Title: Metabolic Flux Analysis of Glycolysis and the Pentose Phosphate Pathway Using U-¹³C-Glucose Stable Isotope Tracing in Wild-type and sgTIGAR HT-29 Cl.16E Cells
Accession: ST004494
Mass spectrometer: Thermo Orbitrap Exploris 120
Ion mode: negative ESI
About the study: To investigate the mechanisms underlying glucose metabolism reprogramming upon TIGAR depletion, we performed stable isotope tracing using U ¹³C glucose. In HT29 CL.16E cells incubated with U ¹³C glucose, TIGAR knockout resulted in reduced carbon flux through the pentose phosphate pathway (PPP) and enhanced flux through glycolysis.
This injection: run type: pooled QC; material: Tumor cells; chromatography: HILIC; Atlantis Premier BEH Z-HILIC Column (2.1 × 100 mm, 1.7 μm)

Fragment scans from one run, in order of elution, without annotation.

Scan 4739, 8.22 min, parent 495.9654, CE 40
# top (50-100%)
202.0788, 203.0867
# high (20-50%)
201.0717
# mid (5-20%)
61.9884, 331.9580

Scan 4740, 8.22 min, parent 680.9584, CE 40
# top (50-100%)
202.0788, 203.0869
# high (20-50%)
201.0717
# mid (5-20%)
188.9395, 434.9454
# low (0-5%)
352.9458

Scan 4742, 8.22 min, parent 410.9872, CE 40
# top (50-100%)
202.0788, 203.0868, 246.9813
# high (20-50%)
59.0139, 141.0171, 201.0717
# mid (5-20%)
328.9847

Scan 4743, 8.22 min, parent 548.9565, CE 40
# top (50-100%)
202.0788, 203.0871
# high (20-50%)
201.0718
# mid (5-20%)
59.0140, 204.9710, 246.9820

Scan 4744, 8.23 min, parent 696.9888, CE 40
# top (50-100%)
202.0788, 203.0868
# high (20-50%)
201.0716
# mid (5-20%)
59.0139, 246.9808
# low (0-5%)
61.9884

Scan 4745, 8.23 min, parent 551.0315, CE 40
# top (50-100%)
202.0788, 203.0870
# high (20-50%)
201.0712
# mid (5-20%)
59.0141, 141.0168, 304.9418
# low (0-5%)
222.9349

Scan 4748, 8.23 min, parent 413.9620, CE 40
# top (50-100%)
202.0788, 203.0869
# high (20-50%)
61.9884, 201.0714
# mid (5-20%)
143.9919, 249.9557

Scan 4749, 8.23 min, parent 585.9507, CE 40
# top (50-100%)
202.0788, 203.0868
# high (20-50%)
201.0723
# mid (5-20%)
300.8549

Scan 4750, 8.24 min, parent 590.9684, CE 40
# top (50-100%)
202.0788, 203.0870
# high (20-50%)
201.0714
# mid (5-20%)
59.0141, 141.0173, 246.9815, 328.9846
# low (0-5%)
410.9892

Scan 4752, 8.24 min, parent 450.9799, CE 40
# top (50-100%)
202.0788, 203.0866
# high (20-50%)
201.0719
# mid (5-20%)
59.0138, 204.9704, 246.9813, 286.9728
# low (0-5%)
141.0170, 188.9397

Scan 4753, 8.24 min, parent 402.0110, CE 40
# top (50-100%)
202.0788, 203.0871
# high (20-50%)
201.0719
# mid (5-20%)
78.9593, 402.0114
# low (0-5%)
158.9272

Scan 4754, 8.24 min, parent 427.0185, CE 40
# top (50-100%)
202.0788, 203.0866
# high (20-50%)
59.0138, 141.0171, 201.0716
# mid (5-20%)
202.0558, 246.9814

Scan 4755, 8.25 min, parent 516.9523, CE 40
# top (50-100%)
202.0788, 203.0866
# high (20-50%)
201.0709
# mid (5-20%)
188.9390, 352.9412
# low (0-5%)
206.9520

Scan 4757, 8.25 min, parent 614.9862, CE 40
# top (50-100%)
202.0788, 203.0872
# high (20-50%)
201.0718
# mid (5-20%)
246.9800, 328.9855
# low (0-5%)
188.9405, 206.9505

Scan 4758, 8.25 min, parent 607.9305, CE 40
# top (50-100%)
202.0788, 203.0869
# high (20-50%)
201.0715
# mid (5-20%)
340.8453, 358.8566

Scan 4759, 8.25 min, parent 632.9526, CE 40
# top (50-100%)
202.0788, 203.0870
# high (20-50%)
201.0717
# mid (5-20%)
59.0141, 386.9419

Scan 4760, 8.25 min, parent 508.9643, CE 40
# top (50-100%)
202.0788, 203.0869
# high (20-50%)
201.0710
# mid (5-20%)
59.0140, 141.0168, 246.9815
# low (0-5%)
304.9410, 328.9837

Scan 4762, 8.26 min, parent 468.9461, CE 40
# top (50-100%)
202.0788, 203.0871
# high (20-50%)
201.0724
# mid (5-20%)
59.0139, 141.0172, 222.9362
# low (0-5%)
116.9723

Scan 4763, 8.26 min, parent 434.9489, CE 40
# top (50-100%)
202.0788, 203.0873
# high (20-50%)
201.0713
# mid (5-20%)
188.9402, 206.9505, 270.9435, 352.9463
# low (0-5%)
202.1031

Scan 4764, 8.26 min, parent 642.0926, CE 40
# top (50-100%)
202.0788, 203.0869
# high (20-50%)
201.0717
# low (0-5%)
61.9886

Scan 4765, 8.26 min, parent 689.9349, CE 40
# top (50-100%)
202.0788, 203.0866
# high (20-50%)
201.0707

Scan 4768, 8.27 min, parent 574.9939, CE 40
# top (50-100%)
202.0788, 203.0867
# high (20-50%)
201.0721
# mid (5-20%)
59.0140, 141.0171, 246.9824, 328.9847

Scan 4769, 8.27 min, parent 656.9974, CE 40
# top (50-100%)
202.0788, 203.0870
# high (20-50%)
201.0719
# mid (5-20%)
141.0171, 246.9817, 328.9865
# low (0-5%)
410.9874

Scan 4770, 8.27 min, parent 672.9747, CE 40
# top (50-100%)
202.0788, 203.0868
# high (20-50%)
201.0715
# mid (5-20%)
141.0179, 246.9817
# low (0-5%)
59.0142

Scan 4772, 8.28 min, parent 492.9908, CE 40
# top (50-100%)
202.0788, 203.0872
# high (20-50%)
201.0720
# mid (5-20%)
59.0140, 141.0172, 246.9814, 328.9840

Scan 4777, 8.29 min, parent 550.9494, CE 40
# top (50-100%)
202.0788, 203.0868
# high (20-50%)
201.0712
# mid (5-20%)
59.0139, 141.0165, 304.9406
# low (0-5%)
116.9729

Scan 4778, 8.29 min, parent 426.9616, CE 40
# top (50-100%)
202.0788, 203.0869
# high (20-50%)
59.0139, 141.0173, 201.0718
# mid (5-20%)
246.9816

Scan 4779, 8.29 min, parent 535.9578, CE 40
# top (50-100%)
202.0788, 203.0868
# high (20-50%)
201.0718
# mid (5-20%)
61.9883

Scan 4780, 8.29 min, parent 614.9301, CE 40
# top (50-100%)
202.0788, 203.0873
# high (20-50%)
201.0718
# mid (5-20%)
59.0139, 141.0168, 246.9823

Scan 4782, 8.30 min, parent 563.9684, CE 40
# top (50-100%)
202.0788, 203.0868
# high (20-50%)
201.0716
# mid (5-20%)
278.8721

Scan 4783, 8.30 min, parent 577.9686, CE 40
# top (50-100%)
202.0788, 203.0871
# high (20-50%)
201.0717
# mid (5-20%)
61.9884, 249.9553, 331.9597

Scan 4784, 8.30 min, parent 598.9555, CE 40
# top (50-100%)
202.0788, 203.0868
# high (20-50%)
201.0712
# mid (5-20%)
188.9392, 270.9417
# low (0-5%)
61.9881, 352.9476

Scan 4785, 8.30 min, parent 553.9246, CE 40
# top (50-100%)
202.0788, 203.0870
# high (20-50%)
201.0715
# mid (5-20%)
61.9886

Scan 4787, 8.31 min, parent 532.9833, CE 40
# top (50-100%)
202.0788, 203.0872
# high (20-50%)
201.0715
# mid (5-20%)
59.0139, 141.0168, 246.9811, 328.9852
# low (0-5%)
188.9398, 202.1029, 204.9722

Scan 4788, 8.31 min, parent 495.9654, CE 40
# top (50-100%)
202.0788, 203.0870
# high (20-50%)
201.0715
# mid (5-20%)
61.9886, 331.9594

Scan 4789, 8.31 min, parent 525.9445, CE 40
# top (50-100%)
202.0788, 203.0868
# high (20-50%)
201.0719
# mid (5-20%)
78.9593

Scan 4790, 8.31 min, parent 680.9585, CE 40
# top (50-100%)
202.0788, 203.0866
# high (20-50%)
201.0714
# mid (5-20%)
188.9397, 434.9474

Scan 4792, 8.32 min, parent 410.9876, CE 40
# top (50-100%)
59.0139, 202.0788, 203.0872, 246.9814
# high (20-50%)
141.0168, 201.0722
# mid (5-20%)
328.9845

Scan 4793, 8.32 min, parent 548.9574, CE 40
# top (50-100%)
202.0788, 203.0870
# high (20-50%)
201.0721
# mid (5-20%)
59.0139, 204.9716
# low (0-5%)
141.0174, 286.9748

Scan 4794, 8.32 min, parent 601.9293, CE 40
# top (50-100%)
202.0788, 203.0871
# high (20-50%)
201.0720
# mid (5-20%)
61.9885

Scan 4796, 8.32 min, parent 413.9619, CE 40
# top (50-100%)
202.0788, 203.0867
# high (20-50%)
61.9885, 201.0715
# mid (5-20%)
249.9557, 331.9586

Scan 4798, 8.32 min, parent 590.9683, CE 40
# top (50-100%)
202.0788, 203.0869
# high (20-50%)
201.0714
# mid (5-20%)
59.0140, 141.0171, 246.9802, 328.9818

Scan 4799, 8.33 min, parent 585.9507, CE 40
# top (50-100%)
202.0788, 203.0871
# high (20-50%)
201.0721
# mid (5-20%)
300.8528, 525.9321

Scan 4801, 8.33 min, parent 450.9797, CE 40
# top (50-100%)
202.0788, 203.0870
# high (20-50%)
201.0718
# mid (5-20%)
59.0139, 141.0173, 188.9396, 204.9714, 286.9742
# low (0-5%)
246.9843

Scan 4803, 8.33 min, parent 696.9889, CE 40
# top (50-100%)
202.0788, 203.0869
# high (20-50%)
201.0714

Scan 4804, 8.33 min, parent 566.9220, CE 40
# top (50-100%)
202.0788, 203.0868
# high (20-50%)
201.0711

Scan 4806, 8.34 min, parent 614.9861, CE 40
# top (50-100%)
202.0788, 203.0866
# high (20-50%)
201.0710
# mid (5-20%)
59.0141, 188.9399, 246.9804, 328.9839
# low (0-5%)
141.0172, 434.9492

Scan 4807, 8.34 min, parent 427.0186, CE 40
# top (50-100%)
202.0788, 203.0869
# high (20-50%)
59.0139, 201.0709
# mid (5-20%)
141.0167, 246.9823
# low (0-5%)
180.9265

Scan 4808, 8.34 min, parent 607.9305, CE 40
# top (50-100%)
202.0788, 203.0867
# high (20-50%)
201.0714

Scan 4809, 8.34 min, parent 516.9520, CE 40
# top (50-100%)
202.0788, 203.0866
# high (20-50%)
201.0715
# mid (5-20%)
188.9409, 352.9436
# low (0-5%)
270.9427

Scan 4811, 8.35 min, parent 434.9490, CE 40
# top (50-100%)
202.0788, 203.0871
# high (20-50%)
201.0714
# mid (5-20%)
188.9394, 270.9436, 352.9460
# low (0-5%)
206.9509

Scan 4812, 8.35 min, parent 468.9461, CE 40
# top (50-100%)
202.0788, 203.0864
# high (20-50%)
201.0713
# mid (5-20%)
59.0141, 116.9727, 141.0173, 304.9401
# low (0-5%)
222.9369

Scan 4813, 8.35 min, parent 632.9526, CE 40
# top (50-100%)
202.0788, 203.0870
# high (20-50%)
201.0719
# low (0-5%)
59.0139

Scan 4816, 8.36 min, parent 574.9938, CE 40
# top (50-100%)
202.0788, 203.0869
# high (20-50%)
201.0715
# mid (5-20%)
59.0139, 141.0171, 246.9809, 328.9850

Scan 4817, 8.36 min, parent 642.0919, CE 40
# top (50-100%)
202.0788, 203.0869
# high (20-50%)
201.0715
# mid (5-20%)
61.9884

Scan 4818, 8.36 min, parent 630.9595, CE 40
# top (50-100%)
202.0788, 203.0869
# high (20-50%)
201.0715

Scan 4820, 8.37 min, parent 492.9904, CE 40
# top (50-100%)
202.0788, 203.0870
# high (20-50%)
201.0720
# mid (5-20%)
59.0138, 141.0173, 246.9810, 328.9849

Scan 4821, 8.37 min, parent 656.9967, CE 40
# top (50-100%)
202.0788, 203.0867
# high (20-50%)
201.0715
# mid (5-20%)
141.0170
# low (0-5%)
202.1029, 246.9812, 328.9845

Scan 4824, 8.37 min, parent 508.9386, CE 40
# top (50-100%)
202.0788, 203.0871
# high (20-50%)
201.0720
# mid (5-20%)
59.0141, 141.0170, 246.9836
# low (0-5%)
202.0538

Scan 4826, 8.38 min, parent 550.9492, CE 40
# top (50-100%)
202.0788, 203.0870
# high (20-50%)
201.0712
# mid (5-20%)
141.0175, 202.0559
# low (0-5%)
59.0138, 202.1028, 304.9424

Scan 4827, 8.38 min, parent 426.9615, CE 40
# top (50-100%)
202.0788, 203.0870
# high (20-50%)
59.0139, 141.0169, 201.0724
# mid (5-20%)
246.9817

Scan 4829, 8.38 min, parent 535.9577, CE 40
# top (50-100%)
202.0788, 203.0870
# high (20-50%)
201.0715
# mid (5-20%)
61.9886

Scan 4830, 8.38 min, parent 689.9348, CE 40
# top (50-100%)
202.0788, 203.0871
# high (20-50%)
201.0721
# low (0-5%)
61.9885

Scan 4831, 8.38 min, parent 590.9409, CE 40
# top (50-100%)
202.0788, 203.0867
# high (20-50%)
201.0706
# mid (5-20%)
59.0140, 141.0172, 202.0558, 246.9800, 328.9834

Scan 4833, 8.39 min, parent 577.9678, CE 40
# top (50-100%)
202.0788, 203.0869
# high (20-50%)
201.0718
# mid (5-20%)
61.9884, 331.9585

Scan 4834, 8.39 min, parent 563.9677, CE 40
# top (50-100%)
202.0788, 203.0870
# high (20-50%)
201.0721
# mid (5-20%)
278.8714, 503.9449

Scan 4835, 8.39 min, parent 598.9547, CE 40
# top (50-100%)
202.0788, 203.0867
# high (20-50%)
201.0720
# low (0-5%)
188.9394

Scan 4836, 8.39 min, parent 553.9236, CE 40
# top (50-100%)
202.0788, 203.0871
# high (20-50%)
201.0713
# mid (5-20%)
61.9886

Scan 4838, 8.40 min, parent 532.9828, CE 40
# top (50-100%)
202.0788, 203.0868
# high (20-50%)
201.0721
# mid (5-20%)
59.0139, 188.9387, 246.9814, 328.9834
# low (0-5%)
270.9464

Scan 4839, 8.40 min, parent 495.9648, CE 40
# top (50-100%)
202.0788, 203.0867
# high (20-50%)
201.0712
# mid (5-20%)
61.9884, 331.9593

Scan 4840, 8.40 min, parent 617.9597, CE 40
# top (50-100%)
202.0788, 203.0870
# high (20-50%)
201.0715
# mid (5-20%)
61.9881

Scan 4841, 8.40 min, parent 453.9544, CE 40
# top (50-100%)
202.0788, 203.0871
# high (20-50%)
201.0718
# mid (5-20%)
61.9883

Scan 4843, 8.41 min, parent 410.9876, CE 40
# top (50-100%)
202.0788, 203.0867
# high (20-50%)
59.0139, 141.0172, 201.0714, 246.9810
# mid (5-20%)
328.9840

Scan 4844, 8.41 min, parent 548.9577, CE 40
# top (50-100%)
202.0788, 203.0870
# high (20-50%)
201.0716
